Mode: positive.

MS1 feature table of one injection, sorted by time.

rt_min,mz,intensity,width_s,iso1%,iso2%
11.31,112.962,1.5e1,4,-,-
11.31,635.215,3.8e1,7,-,-
11.31,452.244,2.4e1,7,-,-
11.31,596.313,1.8e1,9,-,-
11.32,637.209,1.9e1,3,-,-
11.32,636.208,1.6e1,3,-,-
11.34,497.315,3.5e1,8,-,-
11.34,633.207,3.3e1,9,-,-
11.34,142.997,1.0e1,3,-,-
11.35,261.230,3.4e1,7,-,-
11.35,537.313,3.2e1,8,-,-
11.35,546.377,9.1e0,6,-,-
11.36,497.325,3.8e1,4,-,-
11.36,637.219,1.6e1,2,-,-
11.37,182.991,1.2e1,4,-,-
11.38,130.968,2.6e1,5,-,-
11.38,165.992,1.3e1,4,-,-
11.39,128.954,2.7e1,11,-,-
11.39,169.979,1.4e1,3,-,-
11.41,537.306,4.2e1,3,-,-
11.41,337.283,2.1e1,6,-,-
11.41,532.353,2.1e1,8,-,-
11.42,141.002,2.1e1,5,-,-
11.42,261.226,1.9e1,3,-,-
11.43,186.966,3.5e1,14,-,-
11.45,130.012,1.4e1,16,-,-
11.45,275.205,9.1e0,3,-,-
11.46,184.988,2.2e1,4,-,-
11.47,112.519,1.8e1,12,-,-
11.47,460.285,1.1e1,5,-,-
11.48,139.992,4.0e1,15,-,-
11.48,111.985,1.5e1,5,-,-
11.50,112.969,1.3e1,5,-,-
11.51,487.252,3.3e1,7,-,-
11.52,241.897,1.5e1,4,-,-
11.53,130.972,2.1e1,7,-,-
11.53,333.253,1.5e1,6,-,-
11.53,117.960,1.2e1,3,-,-
11.53,141.965,5.2e1,19,-,-
11.54,508.278,1.3e1,5,-,-
11.56,139.991,3.5e1,9,-,-
11.57,507.277,4.6e1,5,-,-
11.57,261.226,2.7e1,8,-,-
11.57,143.968,2.6e1,4,-,-
11.57,489.266,2.2e1,3,28,-
11.57,223.997,1.0e1,8,-,-
11.58,354.281,3.3e1,7,-,-
11.58,112.958,1.2e1,4,-,-
11.58,169.981,1.1e1,4,-,-
11.59,532.356,3.3e1,7,-,-
11.59,115.969,2.6e1,14,-,-
11.59,261.230,2.5e1,5,-,-
11.59,101.075,1.2e1,13,-,-
11.59,515.330,9.1e0,6,-,-
11.60,141.000,1.5e1,4,-,-
11.61,184.992,2.6e1,9,-,-
11.64,139.994,4.5e1,7,-,-
11.64,101.071,1.1e1,5,-,-
11.64,159.969,9.2e0,12,-,-
11.64,112.520,1.7e1,5,-,-
11.65,579.288,2.1e1,8,48,-
11.65,241.894,1.6e1,5,-,-
11.66,128.958,2.5e1,15,-,-
11.70,597.307,3.5e1,6,-,-
11.70,130.968,2.1e1,5,-,-
11.70,169.985,9.1e0,3,-,-
11.71,125.968,1.1e1,4,-,-
11.72,112.519,2.0e1,15,-,-
11.72,241.890,1.6e1,7,-,-
11.72,101.074,1.2e1,4,-,-
11.73,111.988,1.3e1,4,-,-
11.73,598.312,1.0e1,3,-,-
11.73,117.967,9.1e0,4,-,-
11.75,115.966,2.7e1,8,-,-
11.75,579.304,2.8e1,4,-,-
11.76,279.236,4.8e1,6,-,-
11.76,128.955,2.7e1,6,-,-
11.78,143.966,3.0e1,10,-,-
11.78,112.967,1.4e1,4,-,-
11.79,243.892,1.2e1,6,-,-
11.81,139.995,3.8e1,3,-,-
11.81,113.019,1.7e1,4,-,-
11.81,130.969,1.7e1,6,-,-
11.82,156.991,1.3e1,4,-,-
11.83,112.961,1.2e1,5,-,-
11.84,158.008,2.1e1,15,-,-
11.84,130.013,1.1e1,9,-,-
11.85,109.522,9.1e0,3,-,-
11.86,110.524,9.1e0,4,-,-
11.87,115.968,3.1e1,21,-,-
11.87,128.956,2.7e1,7,-,-
11.87,223.996,1.4e1,11,-,-
11.88,184.992,3.5e1,27,-,-
11.88,182.975,2.8e1,8,-,-
11.88,496.341,2.4e1,7,-,-
11.89,182.196,1.0e1,3,-,-
11.90,365.280,2.4e1,4,-,-
11.92,433.248,1.6e1,4,-,-
11.92,243.893,1.2e1,3,-,-
11.92,498.400,9.1e0,5,-,-
11.92,111.522,3.7e1,47,-,-
11.92,489.269,1.3e1,5,-,-
11.93,241.893,1.8e1,4,-,-
11.93,140.994,1.7e1,4,-,-
11.94,130.970,2.1e1,10,-,-
11.96,128.953,2.4e1,4,-,-
11.96,141.001,2.3e1,8,-,-
11.96,433.238,1.7e1,3,-,-
11.97,616.479,2.1e1,6,-,-
11.97,101.075,1.6e1,6,-,-
11.97,223.991,1.3e1,5,-,-
11.97,112.963,1.0e1,6,-,-
11.98,113.967,4.6e1,43,-,-
11.98,573.451,1.4e1,6,-,-
11.99,529.421,1.8e1,8,-,-
11.99,158.004,1.5e1,6,-,-
12.00,446.320,1.1e1,3,-,-
12.01,112.522,2.2e1,12,-,-
12.01,279.234,9.8e0,4,-,-
12.02,512.423,2.3e1,2,-,-
12.02,542.425,1.9e1,4,-,-
12.02,511.388,1.7e1,6,-,-
12.02,169.984,1.0e1,9,-,-
12.02,393.338,1.0e1,4,-,-
12.02,313.914,9.1e0,5,-,-
12.03,468.395,4.3e1,8,-,-
12.03,322.301,2.0e1,6,-,-
12.03,423.335,4.5e1,7,-,-
12.05,485.393,2.4e1,5,-,-
12.05,467.365,2.3e1,7,-,-
12.05,182.973,2.3e1,8,-,-
12.05,352.309,1.8e1,4,-,-
12.05,433.237,1.7e1,5,-,-
12.06,498.410,2.6e1,5,-,-
12.06,455.396,1.5e1,4,-,-
12.07,110.020,3.9e1,170,-,-
12.07,151.101,1.1e1,6,-,-
12.08,313.247,5.1e1,6,-,-
12.08,143.963,2.8e1,3,-,-
12.08,415.307,2.4e1,8,-,-
12.08,112.518,2.0e1,11,-,-
12.08,165.993,1.7e1,11,-,-
12.08,291.261,4.3e1,6,26,-
12.08,140.998,2.7e1,6,-,-
12.08,117.964,1.3e1,8,-,-
12.08,393.332,1.2e1,5,-,-
12.09,100.014,1.3e1,18,-,-
12.09,114.970,9.5e0,5,-,-
12.11,130.011,1.4e1,6,-,-
12.12,327.258,1.7e1,4,-,-
12.13,141.987,2.1e1,4,-,-
12.13,165.989,1.5e1,3,-,-
12.13,456.299,9.1e0,4,-,-
12.14,371.282,2.6e1,12,-,-
12.14,130.973,2.1e1,4,-,-
12.14,243.888,1.5e1,4,-,-
12.14,161.099,1.0e1,3,-,-
12.14,101.071,1.5e1,5,-,-
12.15,182.976,3.3e1,3,-,-
12.15,111.987,1.1e1,7,-,-
12.16,349.297,2.4e1,10,-,-
12.16,186.958,2.0e1,4,-,-
12.16,165.995,1.5e1,4,-,-
12.17,350.325,1.8e1,5,-,-
12.17,579.308,1.1e1,2,-,-
12.19,262.151,1.6e1,3,-,-
12.19,178.997,1.2e1,11,-,-
12.19,532.391,1.2e1,7,-,-
12.19,142.994,1.1e1,7,-,-
12.19,357.271,1.0e1,3,-,-
12.20,125.972,1.3e1,3,-,-
12.21,130.969,2.3e1,9,-,-
12.22,186.972,3.2e1,5,-,-
12.22,335.278,1.7e1,8,-,-
12.22,336.321,1.5e1,7,-,-
12.22,158.010,1.5e1,4,-,-
12.25,241.886,1.7e1,8,-,-
12.25,141.967,5.3e1,6,-,-
12.25,523.367,2.8e1,8,-,-
12.25,186.967,2.8e1,8,-,-
12.25,140.999,2.7e1,6,-,-
12.27,101.071,1.4e1,6,-,-
12.28,111.983,1.6e1,8,-,-
12.30,410.345,9.8e0,5,-,-
12.30,128.954,1.9e1,16,-,-
12.32,165.991,1.7e1,8,-,-
12.33,142.996,1.2e1,6,-,-
12.34,186.962,2.5e1,5,-,-
12.34,145.961,1.3e1,6,-,-
12.35,130.973,1.7e1,4,-,-
12.35,101.074,1.5e1,30,-,-
12.36,141.961,3.6e1,6,-,-
12.37,144.987,1.2e1,4,-,-
12.38,130.969,1.4e1,5,-,-
12.40,112.519,2.5e1,17,-,-
12.40,117.963,1.8e1,8,-,-
12.41,158.005,1.6e1,9,-,-
12.42,113.968,3.4e1,43,-,-
12.42,357.273,1.0e1,9,-,-
12.44,158.965,4.8e1,4,-,-
